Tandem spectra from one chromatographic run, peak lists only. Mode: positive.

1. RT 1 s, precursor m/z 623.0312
391.9760 | 11; 393.9670 | 24; 395.9686 | 11; 413.9698 | 14; 414.9690 | 10; 415.9716 | 10; 455.9904 | 13; 475.9915 | 18; 477.9892 | 37; 540.0065 | 85; 541.0095 | 10; 558.0168 | 28; 559.0242 | 11; 623.0311 | 100

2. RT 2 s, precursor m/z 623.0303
289.9371 | 10; 290.9286 | 10; 331.9570 | 10; 351.9588 | 15; 393.9675 | 24; 413.9778 | 21; 415.9772 | 9; 455.9895 | 15; 457.9732 | 11; 475.9936 | 36; 477.9898 | 34; 540.0066 | 94; 558.0145 | 42; 623.0323 | 100

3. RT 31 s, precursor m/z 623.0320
289.9392 | 10; 331.9537 | 15; 333.9492 | 9; 353.9549 | 10; 393.9722 | 21; 413.9712 | 13; 415.9691 | 26; 455.9869 | 16; 457.9852 | 21; 475.9938 | 28; 477.9888 | 36; 540.0064 | 100; 558.0159 | 31; 623.0289 | 74

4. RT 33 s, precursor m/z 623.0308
331.9549 | 20; 351.9619 | 11; 371.9619 | 10; 393.9666 | 28; 413.9766 | 12; 415.9684 | 12; 457.9878 | 11; 475.9917 | 28; 477.9884 | 37; 540.0053 | 100; 541.0040 | 32; 558.0121 | 29; 602.0246 | 10; 623.0312 | 70

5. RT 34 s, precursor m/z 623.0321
311.9415 | 7; 333.9520 | 12; 351.9577 | 8; 391.9687 | 11; 393.9666 | 17; 413.9753 | 13; 455.9883 | 9; 471.7396 | 8; 475.9951 | 18; 477.9925 | 26; 540.0064 | 100; 541.0113 | 10; 558.0164 | 34; 623.0319 | 81

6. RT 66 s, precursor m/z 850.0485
177.0164 | 11; 229.1510 | 13; 265.0852 | 14; 300.0678 | 13; 382.0872 | 13; 462.1942 | 12; 501.1762 | 17; 504.8811 | 13; 507.1303 | 14; 756.9863 | 14; 794.8577 | 11; 808.0054 | 100; 808.9930 | 16; 809.9952 | 14

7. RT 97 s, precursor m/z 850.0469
149.0415 | 11; 195.0743 | 9; 226.1100 | 10; 233.0675 | 14; 263.2018 | 9; 284.1021 | 10; 568.8088 | 10; 624.1938 | 10; 670.6948 | 10; 793.1047 | 9; 808.0006 | 100; 808.1392 | 9; 809.0128 | 18; 809.9938 | 8

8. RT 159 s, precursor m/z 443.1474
86.0953 | 8; 101.0594 | 4; 130.0689 | 4; 193.9986 | 4; 213.0844 | 7; 213.1677 | 4; 224.0998 | 5; 230.1128 | 24; 231.1131 | 6; 233.0679 | 100; 234.0719 | 13; 245.1091 | 7

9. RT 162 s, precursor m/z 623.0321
123.9975 | 8; 136.0638 | 8; 289.9435 | 9; 310.9952 | 9; 393.9703 | 13; 401.8142 | 8; 415.9698 | 15; 456.0003 | 14; 477.9827 | 46; 478.9913 | 9; 540.0067 | 68; 541.0035 | 14; 558.0170 | 26; 623.0299 | 100

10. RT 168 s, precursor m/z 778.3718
127.0864 | 14; 155.0806 | 24; 268.1270 | 14; 325.1444 | 16; 383.1914 | 12; 422.2093 | 21; 423.2061 | 13; 454.2291 | 44; 455.2345 | 26; 522.2238 | 14; 535.2367 | 18; 592.2744 | 15; 592.6537 | 13; 778.3726 | 100

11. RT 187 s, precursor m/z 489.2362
120.0800 | 50; 127.0531 | 15; 129.1038 | 16; 144.0532 | 16; 148.1425 | 19; 203.1036 | 22; 204.1042 | 23; 217.1330 | 44; 218.1346 | 19; 229.1180 | 19; 235.1182 | 23; 245.1136 | 100; 246.1136 | 31; 347.2060 | 20

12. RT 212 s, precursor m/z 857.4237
215.1413 | 22; 227.1026 | 18; 286.1040 | 25; 298.1826 | 23; 304.1126 | 21; 326.1713 | 53; 399.1837 | 18; 441.2317 | 100; 442.2385 | 27; 643.2831 | 21; 724.3450 | 20; 742.3586 | 24; 743.3714 | 24; 857.4173 | 18

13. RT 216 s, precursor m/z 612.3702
86.0935 | 39; 173.0909 | 39; 200.1400 | 22; 222.1580 | 16; 228.1334 | 100; 229.1383 | 17; 267.0763 | 15; 286.1723 | 16; 299.2072 | 19; 300.2092 | 22; 302.1445 | 17; 327.2017 | 40; 328.2007 | 29; 341.2140 | 17

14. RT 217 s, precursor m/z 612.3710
86.0947 | 24; 160.0433 | 21; 173.0899 | 58; 200.1382 | 33; 228.1337 | 100; 286.1757 | 25; 300.2117 | 27; 314.2322 | 22; 327.2001 | 73; 327.2506 | 19; 328.2058 | 29; 395.2688 | 20; 412.2884 | 29; 440.2882 | 27

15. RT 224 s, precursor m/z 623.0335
263.1012 | 10; 331.9509 | 11; 387.2101 | 12; 393.9698 | 11; 395.9702 | 10; 413.9798 | 10; 415.9683 | 12; 455.9882 | 24; 475.9987 | 17; 477.9872 | 30; 540.0049 | 100; 541.0209 | 15; 558.0190 | 56; 623.0306 | 82

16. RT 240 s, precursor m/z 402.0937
120.0799 | 18; 123.0231 | 21; 158.0709 | 17; 158.0934 | 16; 180.0655 | 19; 182.0833 | 22; 196.0593 | 27; 197.0710 | 100; 204.0706 | 28; 210.0823 | 21; 211.0856 | 93; 212.0910 | 36; 241.0420 | 74; 385.1356 | 21

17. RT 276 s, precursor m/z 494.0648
149.0187 | 16; 209.0708 | 17; 210.0796 | 11; 211.0866 | 96; 212.0885 | 17; 299.0782 | 18; 300.0833 | 11; 303.1219 | 12; 327.0757 | 16; 331.1111 | 23; 344.0807 | 11; 359.1018 | 100; 360.1035 | 21; 494.0698 | 18

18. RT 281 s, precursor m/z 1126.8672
295.9638 | 10; 465.9601 | 16; 481.9736 | 16; 483.9709 | 14; 580.9131 | 17; 582.9115 | 20; 583.9110 | 14; 598.9255 | 63; 599.9268 | 34; 600.9235 | 100; 601.9264 | 23; 602.9221 | 38; 603.9228 | 14; 604.9193 | 11

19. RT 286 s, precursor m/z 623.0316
206.9666 | 14; 247.9325 | 14; 335.1042 | 15; 391.9667 | 15; 393.9753 | 30; 395.9721 | 16; 455.9834 | 24; 475.9982 | 27; 477.9889 | 36; 496.0080 | 18; 540.0049 | 100; 540.9963 | 14; 558.0151 | 33; 623.0314 | 80

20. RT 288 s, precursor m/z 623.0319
189.0715 | 20; 207.0600 | 31; 225.0681 | 33; 271.0051 | 20; 291.9353 | 22; 298.7471 | 19; 393.9771 | 34; 395.9683 | 19; 476.0005 | 40; 477.0051 | 20; 477.9896 | 42; 540.0048 | 100; 558.0156 | 53; 623.0350 | 89

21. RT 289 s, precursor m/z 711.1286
110.0747 | 16; 185.1776 | 15; 207.0554 | 39; 225.0660 | 100; 237.0311 | 17; 255.0448 | 21; 273.0580 | 15; 281.0229 | 24; 294.0518 | 13; 317.0454 | 32; 359.1857 | 18; 383.0166 | 19; 384.9057 | 14; 487.0855 | 18

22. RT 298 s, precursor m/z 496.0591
98.9778 | 17; 130.9998 | 13; 148.9128 | 14; 209.0680 | 15; 211.0850 | 51; 223.0868 | 100; 224.0905 | 28; 249.0524 | 14; 259.0738 | 13; 295.1126 | 14; 299.0905 | 15; 359.0667 | 25; 359.0935 | 26; 377.0678 | 16

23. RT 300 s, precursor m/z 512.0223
100.0766 | 10; 112.0901 | 10; 133.0464 | 10; 174.0273 | 11; 194.0456 | 11; 197.0710 | 33; 198.0734 | 14; 208.0691 | 11; 211.0878 | 43; 218.0806 | 11; 241.0440 | 100; 242.0484 | 19; 247.0457 | 10; 417.1269 | 10

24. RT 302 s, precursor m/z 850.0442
226.0980 | 11; 334.7948 | 11; 440.0969 | 11; 454.1609 | 10; 469.0185 | 10; 552.2664 | 11; 586.8684 | 11; 723.0186 | 10; 736.8206 | 15; 742.3022 | 11; 807.4609 | 11; 807.9988 | 100; 808.9948 | 32; 850.0484 | 11

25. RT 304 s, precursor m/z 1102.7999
482.9261 | 14; 540.9147 | 44; 542.9139 | 37; 543.9094 | 31; 560.8923 | 33; 560.9542 | 9; 561.3048 | 7; 561.9005 | 10; 562.8949 | 100; 562.9750 | 7; 563.8955 | 29; 564.8932 | 56; 565.8980 | 16; 580.8979 | 7

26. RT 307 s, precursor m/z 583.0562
291.1918 | 9; 329.0579 | 19; 377.0756 | 18; 420.0599 | 10; 420.1003 | 24; 433.0647 | 19; 438.1107 | 9; 448.0923 | 100; 449.0917 | 21; 451.0769 | 9; 466.0950 | 21; 467.1368 | 11; 555.0587 | 9; 583.0543 | 18

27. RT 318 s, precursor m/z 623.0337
349.9742 | 11; 351.9585 | 12; 393.9722 | 24; 395.9746 | 13; 399.1980 | 15; 413.9752 | 13; 415.9735 | 11; 475.9922 | 19; 477.9915 | 32; 540.0087 | 91; 540.0720 | 14; 541.0037 | 16; 558.0190 | 49; 623.0311 | 100

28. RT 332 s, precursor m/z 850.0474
123.0826 | 18; 131.0020 | 13; 225.0110 | 15; 231.0656 | 13; 282.1683 | 15; 309.2234 | 14; 337.1482 | 13; 375.1747 | 16; 471.1859 | 15; 540.0020 | 13; 760.9886 | 16; 790.3629 | 13; 808.0062 | 100; 808.9838 | 36

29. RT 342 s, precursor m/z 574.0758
173.0703 | 83; 175.0004 | 32; 177.0624 | 13; 188.0629 | 31; 191.0817 | 99; 193.0102 | 21; 201.0645 | 28; 203.0615 | 23; 207.0321 | 51; 208.1349 | 13; 219.0800 | 12; 225.0379 | 14; 233.0911 | 100; 335.2895 | 12

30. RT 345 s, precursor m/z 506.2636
128.0407 | 8; 133.1013 | 10; 211.0830 | 10; 215.0744 | 9; 227.0732 | 9; 251.0807 | 100; 252.0853 | 10; 336.9839 | 9; 339.2201 | 9; 341.1237 | 8; 352.1271 | 16; 353.1310 | 17; 379.2352 | 10; 473.0950 | 9

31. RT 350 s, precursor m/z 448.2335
105.0715 | 14; 111.0068 | 15; 121.0402 | 11; 129.0563 | 13; 133.0637 | 100; 235.1289 | 13; 243.1587 | 11; 261.1383 | 12; 279.1216 | 14; 280.1088 | 13; 312.0511 | 13; 323.1103 | 11; 367.1063 | 13; 446.2442 | 12

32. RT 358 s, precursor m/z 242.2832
92.0645 | 13; 104.0487 | 15; 120.0436 | 15; 139.1521 | 14; 142.0513 | 14; 146.0588 | 15; 158.0585 | 18; 159.0675 | 100; 172.0738 | 37; 175.0588 | 20; 181.0995 | 15; 184.0733 | 47; 200.0617 | 15; 212.0623 | 18

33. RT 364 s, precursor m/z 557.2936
184.0700 | 9; 269.1786 | 8; 270.1846 | 64; 271.1895 | 12; 286.1794 | 100; 287.1817 | 42; 318.0667 | 8; 357.1849 | 10; 411.2392 | 12; 421.1103 | 12; 437.2156 | 9; 481.0188 | 8; 497.0532 | 10; 557.2948 | 8

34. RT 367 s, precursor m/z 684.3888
268.1690 | 23; 269.1734 | 4; 270.1857 | 100; 271.1874 | 19

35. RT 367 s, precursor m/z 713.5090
280.2618 | 5; 282.2799 | 26; 283.2839 | 7; 296.2015 | 6; 297.2885 | 8; 299.3061 | 100; 300.3085 | 24; 437.1905 | 12; 438.1885 | 4

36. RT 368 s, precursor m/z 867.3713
86.0916 | 6; 209.0767 | 7; 437.1894 | 23; 437.2740 | 7; 438.1987 | 9; 440.2386 | 5; 453.1671 | 100; 454.1726 | 23; 455.1718 | 9; 600.5046 | 5; 603.5351 | 7; 604.6323 | 6; 742.9955 | 5; 752.4098 | 6

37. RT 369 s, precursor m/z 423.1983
129.0549 | 6; 131.0089 | 6; 158.0283 | 6; 166.0517 | 10; 182.0876 | 7; 185.0611 | 8; 203.0897 | 7; 267.0824 | 7; 289.0077 | 7; 307.0125 | 12; 320.9875 | 7; 322.9990 | 7; 380.1194 | 6; 423.1992 | 100

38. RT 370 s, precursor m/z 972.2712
76.0429 | 13; 191.0833 | 17; 275.1833 | 12; 421.1040 | 25; 437.1951 | 14; 438.2137 | 9; 555.7751 | 13; 556.0656 | 100; 557.0643 | 18; 557.2851 | 10; 558.0644 | 69; 559.0620 | 22; 560.0597 | 13; 578.0490 | 11

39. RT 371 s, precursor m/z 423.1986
93.0761 | 11; 101.0233 | 11; 105.0731 | 11; 108.0877 | 15; 144.0697 | 11; 149.1384 | 13; 203.0840 | 12; 211.0844 | 24; 242.1583 | 12; 280.9043 | 11; 301.1946 | 12; 320.9973 | 18; 344.8716 | 11; 423.1998 | 100

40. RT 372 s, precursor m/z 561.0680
149.0216 | 20; 191.0796 | 25; 302.0661 | 16; 303.0683 | 15; 318.0618 | 18; 320.0757 | 20; 361.0806 | 30; 362.0844 | 17; 389.0723 | 16; 421.1034 | 100; 422.1068 | 45; 423.1120 | 21; 424.1054 | 15; 526.0358 | 17

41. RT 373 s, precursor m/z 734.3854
99.0788 | 13; 117.0905 | 38; 119.0864 | 13; 184.0698 | 15; 210.8654 | 13; 231.1534 | 13; 350.2751 | 14; 415.2127 | 13; 437.1493 | 15; 437.1924 | 100; 438.1950 | 32; 486.6640 | 16; 531.2339 | 13; 591.5342 | 17

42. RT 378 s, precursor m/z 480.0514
112.0879 | 6; 149.0233 | 19; 150.0258 | 6; 152.0388 | 7; 197.0699 | 18; 209.0704 | 100; 210.0743 | 33; 211.0797 | 14; 289.7619 | 6; 310.1785 | 6; 327.0786 | 15; 337.3381 | 6; 345.0891 | 9; 346.0406 | 8

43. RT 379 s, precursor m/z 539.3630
270.1854 | 100; 271.1880 | 21; 272.2007 | 70; 273.2046 | 6; 345.0492 | 5; 345.0836 | 5; 373.0453 | 4; 485.0284 | 5; 525.0499 | 4

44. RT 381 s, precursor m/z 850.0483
194.0592 | 13; 255.2103 | 12; 271.1848 | 15; 273.1995 | 13; 288.1891 | 15; 347.3160 | 12; 469.1817 | 15; 473.1945 | 16; 591.6423 | 14; 716.7351 | 13; 755.3839 | 14; 807.9993 | 100; 808.2060 | 17; 808.9985 | 18

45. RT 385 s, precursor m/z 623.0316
125.9887 | 25; 162.0535 | 24; 324.0365 | 25; 349.0629 | 69; 353.9547 | 29; 383.0332 | 18; 413.9759 | 21; 415.9657 | 29; 455.9876 | 20; 457.9812 | 20; 475.9985 | 23; 477.9923 | 53; 540.0046 | 86; 623.0295 | 100

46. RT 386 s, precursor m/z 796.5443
176.1445 | 20; 184.0645 | 22; 211.0472 | 25; 266.3033 | 24; 282.1551 | 22; 309.1711 | 24; 313.0208 | 21; 339.2100 | 21; 367.1575 | 25; 451.1817 | 33; 513.1866 | 24; 530.2765 | 22; 590.4149 | 20; 796.5432 | 100

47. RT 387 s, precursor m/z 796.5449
80.9491 | 22; 159.0746 | 16; 176.1419 | 16; 184.0721 | 19; 211.0876 | 23; 254.8262 | 18; 271.0735 | 17; 293.2169 | 19; 371.2079 | 15; 380.1542 | 14; 451.1707 | 25; 622.0544 | 19; 719.1480 | 15; 796.5480 | 100

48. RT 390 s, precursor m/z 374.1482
145.0509 | 56; 146.0563 | 22; 163.0632 | 18; 185.1234 | 17; 197.0697 | 28; 209.0689 | 28; 211.0854 | 100; 212.0902 | 31; 223.0891 | 29; 235.0879 | 18; 251.0808 | 100; 252.0885 | 53; 266.1019 | 54; 267.1006 | 18

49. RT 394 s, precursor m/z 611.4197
177.1404 | 7; 235.1323 | 8; 251.1269 | 7; 268.8818 | 8; 296.2024 | 19; 298.0221 | 7; 298.2169 | 100; 299.2208 | 17; 314.2115 | 59; 314.2551 | 15; 315.2108 | 18; 341.0245 | 8; 409.1104 | 7; 496.1905 | 7

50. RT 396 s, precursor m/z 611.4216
119.1492 | 13; 136.0970 | 15; 177.9933 | 15; 239.1601 | 12; 259.1119 | 12; 296.1986 | 17; 298.2157 | 100; 299.2205 | 43; 300.2258 | 15; 314.2106 | 77; 314.2704 | 13; 315.2134 | 35; 406.0843 | 12; 516.2304 | 12

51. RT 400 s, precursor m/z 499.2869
111.0025 | 13; 137.1007 | 16; 169.0488 | 22; 183.0962 | 23; 184.0729 | 21; 195.1407 | 13; 211.1295 | 30; 270.1820 | 21; 295.2320 | 16; 329.1595 | 29; 353.2288 | 70; 354.2355 | 25; 357.1873 | 68; 499.2875 | 100

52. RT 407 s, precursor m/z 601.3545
124.0393 | 8; 146.0136 | 8; 204.1306 | 9; 211.1295 | 10; 213.0937 | 8; 231.1169 | 8; 267.1544 | 14; 268.0967 | 10; 329.3463 | 8; 357.1844 | 11; 359.1941 | 8; 383.1792 | 8; 585.4127 | 8; 601.3531 | 100

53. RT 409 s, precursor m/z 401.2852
109.1089 | 21; 120.0797 | 15; 123.1134 | 15; 175.9888 | 18; 184.0780 | 15; 188.9646 | 13; 227.1780 | 15; 241.0397 | 17; 294.8904 | 18; 296.2908 | 25; 297.2977 | 19; 310.9106 | 21; 356.9883 | 14; 401.2851 | 100

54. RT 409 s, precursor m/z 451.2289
80.0626 | 7; 95.0871 | 8; 112.1089 | 8; 137.0984 | 8; 149.0170 | 9; 162.0543 | 7; 216.1055 | 13; 238.7460 | 9; 257.2499 | 7; 261.2218 | 8; 313.7668 | 7; 347.1566 | 9; 371.1695 | 7; 451.2274 | 100

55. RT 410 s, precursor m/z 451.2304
133.0623 | 12; 143.0907 | 13; 168.0093 | 11; 172.0163 | 11; 175.0592 | 10; 188.2003 | 12; 195.0296 | 12; 211.0818 | 14; 216.0978 | 19; 217.1112 | 13; 242.1520 | 11; 280.0852 | 10; 360.2408 | 13; 451.2298 | 100

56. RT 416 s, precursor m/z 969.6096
256.0940 | 9; 319.2219 | 8; 354.3456 | 7; 360.2751 | 8; 395.3688 | 7; 441.1482 | 7; 448.6786 | 9; 546.3214 | 7; 673.0799 | 9; 673.3758 | 100; 674.2227 | 7; 674.3799 | 52; 675.3932 | 16; 922.0193 | 6

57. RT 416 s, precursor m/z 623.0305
293.1386 | 16; 310.3109 | 30; 324.2309 | 24; 327.3360 | 100; 328.2275 | 35; 328.3437 | 16; 329.2307 | 24; 415.9777 | 22; 475.9911 | 25; 477.9870 | 44; 540.0078 | 73; 541.0111 | 15; 558.0180 | 24; 623.0305 | 79

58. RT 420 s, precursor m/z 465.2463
109.1008 | 12; 113.0033 | 12; 162.0571 | 11; 168.1126 | 12; 195.8692 | 13; 264.1184 | 12; 296.2941 | 13; 327.2849 | 21; 353.1924 | 16; 355.0909 | 13; 388.0710 | 11; 403.2260 | 11; 415.9788 | 13; 465.2468 | 100

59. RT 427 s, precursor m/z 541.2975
121.1036 | 14; 124.0527 | 15; 151.0062 | 15; 181.1233 | 14; 183.1028 | 23; 211.0585 | 19; 212.1112 | 15; 229.0693 | 15; 242.2911 | 14; 258.1438 | 16; 311.3106 | 15; 353.2290 | 51; 371.1643 | 72; 541.2962 | 100

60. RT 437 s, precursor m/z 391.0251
72.0964 | 5; 124.0682 | 5; 147.0075 | 4; 149.0216 | 18; 155.0736 | 6; 256.0598 | 100; 256.2181 | 4; 257.0630 | 14; 258.0613 | 5; 272.1679 | 4; 273.0278 | 4; 290.0362 | 4; 301.1361 | 4; 389.3163 | 15

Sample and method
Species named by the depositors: Homo sapiens
MS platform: maXis
Study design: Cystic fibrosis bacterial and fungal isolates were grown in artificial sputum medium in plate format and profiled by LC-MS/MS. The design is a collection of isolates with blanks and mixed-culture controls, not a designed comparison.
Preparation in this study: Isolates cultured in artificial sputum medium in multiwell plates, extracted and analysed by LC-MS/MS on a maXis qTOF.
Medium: artificial sputum medium
Material: culture
Data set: CF Strains ASM Media
